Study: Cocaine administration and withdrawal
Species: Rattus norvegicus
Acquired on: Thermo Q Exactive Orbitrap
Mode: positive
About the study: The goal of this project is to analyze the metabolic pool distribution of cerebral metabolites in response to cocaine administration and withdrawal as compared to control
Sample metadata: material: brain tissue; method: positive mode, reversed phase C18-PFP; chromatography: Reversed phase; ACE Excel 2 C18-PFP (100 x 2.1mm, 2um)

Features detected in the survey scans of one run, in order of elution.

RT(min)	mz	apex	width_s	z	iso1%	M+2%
2.02	536.9	2.5e4	2	-	-	-
2.02	519.9	7.1e4	3	1	31	-
2.02	203.1	4.8e4	2	-	-	-
2.02	623.1	4.3e4	4	1	48	-
2.03	374.2	8.5e4	3	-	-	-
2.03	95.3	5.3e4	9	-	-	-
2.03	380.2	5.1e4	3	-	-	-
2.03	233.2	3.0e4	4	-	-	-
2.03	623.6	2.9e4	4	-	-	-
2.03	178.1	2.7e4	3	-	-	-
2.03	456.3	2.6e4	3	1	36	-
2.03	381.2	2.4e4	3	-	-	-
2.03	714.2	2.3e4	2	-	-	-
2.04	257.1	6.2e4	2	-	-	-
2.04	545.9	4.2e4	2	1	21	-
2.04	385.1	4.2e4	4	1	37	-
2.04	432.1	3.3e4	2	-	-	-
2.04	698.8	3.2e4	2	1	31	-
2.04	201.0	5.8e4	3	-	-	-
2.04	428.0	5.1e4	2	-	-	-
2.04	420.2	2.1e4	3	-	-	-
2.05	229.0	7.7e4	2	-	-	-
2.05	213.0	5.2e4	3	-	-	-
2.05	232.1	4.6e4	2	-	-	-
2.05	231.1	3.7e4	4	-	-	-
2.05	351.2	3.3e4	2	-	-	-
2.05	352.2	2.2e4	4	-	-	-
2.06	264.1	3.3e4	2	-	-	-
2.06	230.0	3.0e4	2	-	-	-
2.06	578.1	2.4e4	3	1	53	-
2.07	210.0	9.6e4	2	-	-	-
2.07	551.1	5.2e4	2	1	33	-
2.07	293.3	4.6e4	2	1	32	-
2.07	228.2	4.3e4	8	-	-	-
2.07	447.7	3.1e4	3	1	30	-
2.07	80.3	3.1e4	19	-	-	-
2.07	429.1	2.7e4	3	-	-	-
2.07	290.3	2.2e4	3	-	-	-
2.07	419.1	9.2e4	3	-	-	-
2.07	152.2	4.2e4	19	-	-	-
2.07	261.1	3.0e4	2	-	-	-
2.07	438.7	2.8e4	2	-	-	-
2.07	627.5	2.6e4	2	-	-	-
2.08	95.0	2.5e4	3	-	-	-
2.09	506.5	3.3e4	2	1	27	-
2.09	475.1	2.2e4	3	-	-	-
2.09	237.2	8.3e4	2	-	-	-
2.09	389.1	8.1e4	2	1	31	-
2.11	240.2	2.4e4	3	-	-	-
2.11	469.2	2.2e4	3	1	50	-
2.11	541.9	2.2e4	3	-	-	-
2.11	295.1	2.9e4	2	-	-	-
2.12	374.9	6.5e4	3	1	28	10
2.13	259.0	4.5e4	3	-	-	-
2.13	393.2	3.1e4	2	-	-	-
2.13	380.5	2.8e4	3	-	-	-
2.13	423.4	2.7e4	2	-	-	-
2.14	492.9	3.0e4	2	1	44	-
2.14	280.0	2.8e4	4	-	-	-
2.14	252.2	2.4e4	3	-	-	-
2.14	360.1	2.4e4	2	-	-	-
2.14	218.1	3.9e4	3	-	-	-
2.14	264.0	2.8e4	2	-	-	-
2.14	219.1	2.7e4	3	-	-	-
2.14	261.2	2.4e4	4	-	-	-
2.14	257.1	2.2e4	5	-	-	-
2.14	351.6	2.2e4	2	-	-	-
2.15	202.0	6.4e4	3	-	-	-
2.15	499.1	3.8e4	2	-	-	-
2.15	501.1	3.4e4	2	-	-	-
2.16	239.2	2.7e4	8	-	-	-
2.16	678.3	2.4e4	3	-	-	-
2.16	784.2	2.3e4	2	-	-	-
2.16	416.0	6.5e4	3	-	-	-
2.16	278.2	2.4e4	2	-	-	-
2.16	678.9	2.2e4	2	-	-	-
2.17	436.0	5.8e4	2	-	-	-
2.17	377.6	3.9e4	2	-	-	-
2.17	624.5	2.3e4	2	-	-	-
2.18	301.3	5.5e4	3	-	-	-
2.18	192.2	5.0e4	2	-	-	-
2.18	300.3	4.7e4	2	-	-	-
2.18	193.3	3.8e4	2	-	-	-
2.18	269.9	3.6e4	2	-	-	-
2.18	402.9	3.0e4	2	-	-	-
2.18	404.9	1.0e5	2	1	37	-
2.18	83.0	4.0e4	4	-	-	-
2.18	250.2	2.2e4	3	-	-	-
2.19	431.9	4.8e4	2	-	-	-
2.19	822.1	3.9e4	2	-	-	-
2.19	318.0	3.8e4	3	-	-	-
2.19	397.9	3.3e4	2	-	-	-
2.19	427.1	2.5e4	4	1	43	-
2.19	824.1	2.2e4	3	-	-	-
2.19	422.0	2.2e4	4	-	-	-
2.19	819.6	5.0e4	2	-	-	-
2.19	484.4	3.0e4	4	-	-	-
2.19	743.8	2.7e4	2	-	-	-
2.19	929.3	2.5e4	1	1	35	-
2.20	430.9	9.7e4	2	-	-	-
2.20	223.1	7.5e4	2	-	-	-
2.20	869.8	3.7e4	2	-	-	-
2.20	412.0	3.3e4	2	-	-	-
2.20	443.0	3.3e4	2	-	-	-
2.20	348.9	3.0e4	2	-	-	-
2.20	335.3	2.7e4	2	-	-	-
2.20	335.9	2.2e4	3	-	-	-
2.21	117.1	7.8e4	2	-	-	-
2.21	134.1	2.9e4	3	-	-	-
2.21	639.0	2.6e4	1	-	-	-
2.21	392.0	2.4e4	2	-	-	-
2.21	507.7	2.4e4	2	-	-	-
2.21	313.0	2.3e4	6	-	-	-
2.21	391.1	2.2e4	3	-	-	-
2.21	350.8	5.0e4	2	-	-	-
2.22	164.1	6.8e4	2	-	-	-
2.22	147.1	5.8e4	2	-	-	-
2.22	509.4	4.7e4	2	1	39	-
2.22	239.2	4.3e4	2	1	27	-
2.22	261.2	3.8e4	2	-	-	-
2.24	457.5	8.2e4	3	1	23	-
2.24	553.2	5.1e4	2	1	18	-
2.25	295.1	3.9e4	3	-	-	-
2.26	494.9	6.1e4	2	-	-	-
2.26	233.3	2.7e4	5	-	-	-
2.28	133.2	4.1e4	9	-	-	-
2.28	150.1	4.1e4	3	-	-	-
2.28	229.2	3.2e4	5	-	-	-
2.28	354.2	2.6e4	3	1	34	-
2.28	722.2	3.0e4	2	-	-	-
2.29	361.7	7.7e4	2	-	-	-
2.29	500.0	2.2e4	3	-	-	-
2.30	525.0	5.0e4	2	-	-	-
2.31	212.9	4.4e4	18	-	-	-
2.31	253.3	4.1e4	4	-	-	-
2.31	683.8	3.7e4	2	1	41	22
2.31	389.3	2.4e4	2	1	34	-
2.31	413.0	2.3e4	2	-	-	-
2.31	300.3	7.6e4	2	-	-	-
2.31	582.3	4.6e4	3	1	32	-
2.31	581.9	2.5e4	3	-	-	-
2.32	206.1	6.8e4	3	-	-	-
2.32	460.1	6.1e4	2	1	23	-
2.32	221.2	2.9e4	10	-	-	-
2.32	282.2	2.4e4	3	-	-	-
2.32	189.1	2.2e4	3	-	-	-
2.33	129.2	4.5e4	19	-	-	-
2.33	105.1	3.8e4	26	-	-	-
2.33	95.2	3.7e4	3	-	-	-
2.33	356.1	3.6e4	2	-	-	-
2.33	243.0	2.6e4	3	-	-	-
2.33	306.2	5.1e4	3	-	-	-
2.33	226.0	3.8e4	3	-	-	-
2.33	225.1	2.6e4	12	-	-	-
2.34	479.9	9.0e4	3	-	-	-
2.34	176.1	5.8e4	2	-	-	-
2.34	159.1	5.0e4	2	-	-	-
2.34	173.0	3.5e4	19	-	-	-
2.34	158.3	3.2e4	4	-	-	-
2.34	805.3	3.2e4	5	1	31	-
2.34	148.1	3.1e4	10	-	-	-
2.34	177.0	2.4e4	19	-	-	-
2.34	444.1	2.2e4	9	-	-	-
2.35	172.1	5.7e4	3	-	-	-
2.35	295.2	5.2e4	3	1	33	-
2.35	639.3	5.2e4	2	1	47	18
2.35	137.2	4.8e4	3	-	-	-
2.35	488.1	3.2e4	3	1	44	-
2.35	571.8	2.9e4	3	-	-	-
2.35	214.1	2.4e4	3	-	-	-
2.35	426.3	3.1e4	2	-	-	-
2.35	136.2	2.6e4	18	-	-	-
2.36	213.8	3.6e4	2	-	-	-
2.36	144.2	3.5e4	5	-	-	-
2.36	162.1	3.5e4	18	-	-	-
2.36	754.4	2.7e4	3	-	-	-
2.37	146.2	7.9e4	3	-	-	-
2.37	303.3	2.7e4	3	-	-	-
2.37	576.6	2.6e4	5	-	-	-
2.38	292.3	3.0e4	3	-	-	-
2.38	87.2	6.0e4	19	-	-	-
2.40	553.3	3.6e4	3	1	33	-
2.40	663.7	3.5e4	2	-	-	-
2.41	262.1	7.9e4	2	-	-	-
2.41	606.0	5.9e4	3	-	-	-
2.41	267.1	4.1e4	3	-	-	-
2.41	165.0	2.9e4	19	-	-	-
2.41	216.2	2.8e4	39	-	-	-
2.41	263.3	2.8e4	2	1	29	-
2.41	160.2	2.7e4	19	-	-	-
2.41	402.0	2.4e4	2	-	-	-
2.41	493.2	2.3e4	6	-	-	-
2.41	454.7	3.8e4	3	-	-	-
2.41	395.4	3.2e4	4	-	-	-
2.42	575.6	5.2e4	3	-	-	-
2.42	626.0	3.2e4	4	-	-	-
2.42	626.5	2.8e4	3	1	41	-
2.42	526.8	2.4e4	5	-	-	-
2.42	356.2	2.3e4	4	-	-	-
2.43	757.9	6.3e4	2	1	19	-
2.43	732.0	6.0e4	2	-	-	-
2.43	947.1	4.0e4	3	-	-	-
2.43	697.6	2.8e4	4	-	-	-
2.43	591.2	2.5e4	2	-	-	-
2.43	340.0	2.3e4	4	-	-	-
2.43	487.0	2.2e4	5	-	-	-
2.43	631.7	8.6e4	2	-	-	-
2.43	305.2	5.3e4	3	-	-	-
2.43	651.0	4.8e4	4	-	-	-
2.43	283.2	4.2e4	3	-	-	-
2.43	254.0	3.3e4	3	-	-	-
2.43	611.0	2.4e4	5	-	-	-
2.43	843.4	2.2e4	3	-	-	-
2.44	224.1	8.2e4	3	-	-	-
2.44	314.1	7.2e4	2	1	27	-
2.44	237.1	6.8e4	3	1	21	-
2.44	537.4	3.8e4	3	1	34	-
2.45	477.2	5.8e4	2	1	33	-
2.45	794.5	5.4e4	2	1	41	-
2.45	194.1	5.2e4	4	-	-	-
2.45	259.2	2.7e4	5	-	-	-
2.45	569.7	2.3e4	1	-	-	-
2.46	360.2	3.6e4	5	-	-	-
2.46	596.9	3.2e4	3	-	-	-
2.46	439.7	2.7e4	2	-	-	-
2.46	537.9	2.4e4	4	-	-	-
2.46	659.0	2.2e4	2	-	-	-
2.46	425.9	3.6e4	3	-	-	-
2.46	488.9	2.6e4	5	-	-	-
2.46	572.3	2.4e4	3	-	-	-
2.47	206.2	5.3e4	6	-	-	-
2.47	457.5	4.6e4	3	-	-	-
2.47	218.1	4.3e4	6	-	-	-
2.47	366.7	3.5e4	4	-	-	-
2.47	761.5	3.1e4	3	-	-	-
2.47	683.4	2.3e4	3	1	52	-
2.48	456.5	2.8e4	2	-	-	-
2.48	577.9	2.2e4	3	-	-	-
2.48	488.5	3.3e4	4	-	-	-
2.48	636.2	2.9e4	3	-	-	-
2.48	307.1	2.5e4	3	-	-	-
2.49	234.0	3.1e4	19	-	-	-
2.50	348.2	4.8e4	5	-	-	-
2.50	536.0	8.8e4	4	1	46	15
2.50	305.2	5.1e4	2	-	-	-
2.50	214.0	4.4e4	2	-	-	-
2.50	179.1	3.9e4	3	-	-	-
2.50	104.3	3.0e4	20	-	-	-
2.50	797.0	2.5e4	2	-	-	-
2.50	330.1	2.5e4	6	-	-	-
2.50	215.0	2.2e4	2	-	-	-
2.51	460.1	2.1e4	4	-	-	-
2.52	414.0	7.6e4	3	-	-	-
2.52	300.0	7.1e4	3	-	-	-
2.52	301.0	3.4e4	2	-	-	-
2.52	281.2	2.4e4	5	-	-	-
2.52	279.2	2.4e4	4	-	-	-
2.52	448.9	6.9e4	1	-	-	-
2.52	192.2	6.1e4	3	-	-	-
2.52	445.9	6.0e4	4	-	-	-
2.52	249.2	4.9e4	9	-	-	-
2.52	434.6	3.7e4	2	-	-	-
2.52	381.1	3.5e4	2	-	-	-
2.52	633.9	3.3e4	3	-	-	-
2.52	614.0	3.2e4	5	-	-	-
2.52	437.1	3.1e4	3	-	-	-
2.52	398.3	3.0e4	5	-	-	-
2.52	439.7	2.9e4	4	-	-	-
2.52	382.2	2.7e4	4	-	-	-
2.52	594.5	2.6e4	3	-	-	-
2.52	621.8	2.5e4	4	-	-	-
2.52	664.9	2.4e4	4	-	-	-
2.53	448.3	9.6e4	1	-	-	-
2.53	594.0	8.4e4	3	1	10	-
2.53	634.8	8.0e4	2	-	-	-
2.53	366.0	7.6e4	2	-	-	-
2.53	432.1	7.1e4	3	-	-	-
2.53	558.6	7.0e4	2	1	47	-
2.53	390.1	5.9e4	3	-	-	-
2.53	355.9	5.5e4	2	-	-	-
2.53	452.3	5.4e4	3	-	-	-
2.53	451.2	5.0e4	2	-	-	-
2.53	541.8	4.6e4	3	-	-	-
2.53	440.3	4.3e4	3	-	-	-
2.53	647.1	3.8e4	2	-	-	-
2.53	583.2	3.2e4	5	-	-	-
2.53	458.1	3.0e4	2	-	-	-
2.53	436.1	2.8e4	3	-	-	-
2.53	435.2	2.7e4	4	-	-	-
2.53	472.8	2.7e4	2	-	-	-
2.53	350.4	2.7e4	2	-	-	-
2.53	322.2	2.4e4	3	-	-	-
2.53	648.8	2.3e4	4	-	-	-
2.54	585.0	7.3e4	4	-	-	-
2.54	367.4	6.6e4	3	-	-	-
2.54	638.9	6.4e4	2	1	55	-
2.54	455.9	5.5e4	2	-	-	-
2.54	543.0	5.3e4	2	-	-	-
2.54	585.7	5.0e4	3	-	-	-
2.54	586.9	4.7e4	2	-	-	-
2.54	548.5	4.3e4	1	1	25	-
2.54	389.1	3.8e4	3	-	-	-
2.54	796.7	3.5e4	4	-	-	-
2.54	728.8	3.4e4	3	-	-	-
2.54	515.3	3.2e4	3	-	-	-
2.54	678.3	2.8e4	4	-	-	-
2.54	559.0	2.6e4	4	-	-	-
2.54	566.1	2.3e4	2	-	-	-
2.54	387.9	2.3e4	3	-	-	-
2.54	818.3	2.3e4	5	-	-	-
2.54	298.8	2.2e4	4	-	-	-
2.55	167.3	9.2e4	3	-	-	-
2.55	571.8	5.0e4	3	-	-	-
2.55	637.9	5.0e4	4	-	-	-
2.55	596.5	4.8e4	2	-	-	-
2.55	688.4	4.5e4	1	-	-	-
2.55	564.7	4.1e4	3	-	-	-
2.55	560.8	4.0e4	3	1	50	-
2.55	580.0	3.7e4	3	-	-	-
2.55	559.9	3.5e4	4	-	-	-
2.55	706.5	3.1e4	3	-	-	-
2.55	646.3	3.0e4	1	-	-	-
2.55	581.1	2.9e4	3	-	-	-
2.55	789.9	2.3e4	7	-	-	-
2.55	801.3	2.2e4	4	-	-	-
2.55	597.1	8.3e4	2	-	-	-
2.55	443.6	7.6e4	3	-	-	-
2.55	590.0	7.4e4	2	-	-	-
2.55	643.1	7.1e4	3	-	-	-
2.55	601.6	6.3e4	2	1	56	-
2.55	591.1	5.9e4	4	-	-	-
2.55	474.7	5.9e4	3	-	-	-
2.55	589.1	5.9e4	4	-	-	-
2.55	657.5	4.1e4	4	-	-	-
2.55	777.7	3.5e4	5	-	-	-
2.55	774.3	3.5e4	3	-	-	-
2.55	230.1	3.4e4	4	-	-	-
2.55	796.2	3.1e4	4	-	-	-
2.55	850.7	2.9e4	4	-	-	-
2.55	814.7	2.8e4	4	-	-	-
2.55	406.2	2.4e4	4	-	-	-
2.55	771.9	2.3e4	2	-	-	-
2.56	110.2	7.6e4	3	-	-	-
2.56	683.6	3.6e4	3	-	-	-
2.56	623.0	3.5e4	2	-	-	-
2.56	608.9	3.4e4	4	1	42	-
2.56	734.3	3.2e4	2	-	-	-
2.56	617.9	3.2e4	3	-	-	-
2.56	653.0	2.9e4	4	-	-	-
2.56	603.7	2.8e4	4	-	-	-
2.56	871.0	2.4e4	3	-	-	-
2.56	791.2	2.4e4	4	-	-	-
2.56	455.0	2.4e4	5	-	-	-
2.56	456.7	2.3e4	3	-	-	-
2.56	274.2	2.2e4	3	-	-	-
2.56	286.1	2.2e4	5	-	-	-
2.56	613.0	2.1e4	5	-	-	-
2.57	316.0	7.5e4	3	1	20	-
2.57	604.8	4.8e4	3	-	-	-
2.57	245.0	4.4e4	3	-	-	-
2.57	400.9	4.4e4	3	-	-	-
2.57	423.1	3.7e4	3	-	-	-
2.57	614.8	3.6e4	4	1	56	-
2.57	319.0	3.3e4	3	-	-	-
2.57	431.2	3.2e4	2	-	-	-
2.57	616.8	3.2e4	2	-	-	-
2.57	652.6	3.1e4	5	-	-	-
2.57	547.3	3.1e4	4	-	-	-
2.57	570.3	3.0e4	3	-	-	-
2.57	292.3	2.6e4	3	-	-	-
2.57	707.2	2.5e4	4	-	-	-
2.57	618.6	2.4e4	3	-	-	-
2.57	849.9	2.3e4	2	-	-	-
2.57	629.1	2.2e4	1	-	-	-
2.57	217.1	7.2e4	3	-	-	-
2.57	302.0	6.0e4	3	-	-	-
2.57	713.1	3.2e4	2	-	-	-
2.57	854.3	3.1e4	4	1	47	-
2.57	803.6	3.1e4	4	-	-	-
2.57	948.1	2.8e4	3	-	-	-
2.57	658.1	2.7e4	4	-	-	-
2.57	571.2	2.7e4	3	-	-	-
2.57	758.1	2.6e4	5	-	-	-
2.57	287.1	2.5e4	3	-	-	-
2.57	701.5	2.2e4	4	-	-	-
2.58	612.1	5.2e4	5	-	-	-
2.58	908.3	3.3e4	5	-	-	-
2.58	570.7	3.1e4	3	-	-	-
2.58	318.2	3.1e4	2	-	-	-
2.58	216.2	3.0e4	7	-	-	-
2.58	659.3	2.9e4	2	-	-	-
2.58	785.1	2.6e4	5	-	-	-
2.58	424.0	2.1e4	4	-	-	-
2.59	393.2	8.3e4	2	-	-	-
2.59	158.2	3.9e4	3	-	-	-
2.59	174.2	2.7e4	7	-	-	-
2.59	569.3	2.2e4	5	-	-	-
2.60	568.5	2.6e4	4	-	-	-
2.60	288.2	2.3e4	10	-	-	-
2.60	830.9	8.5e4	2	1	60	-
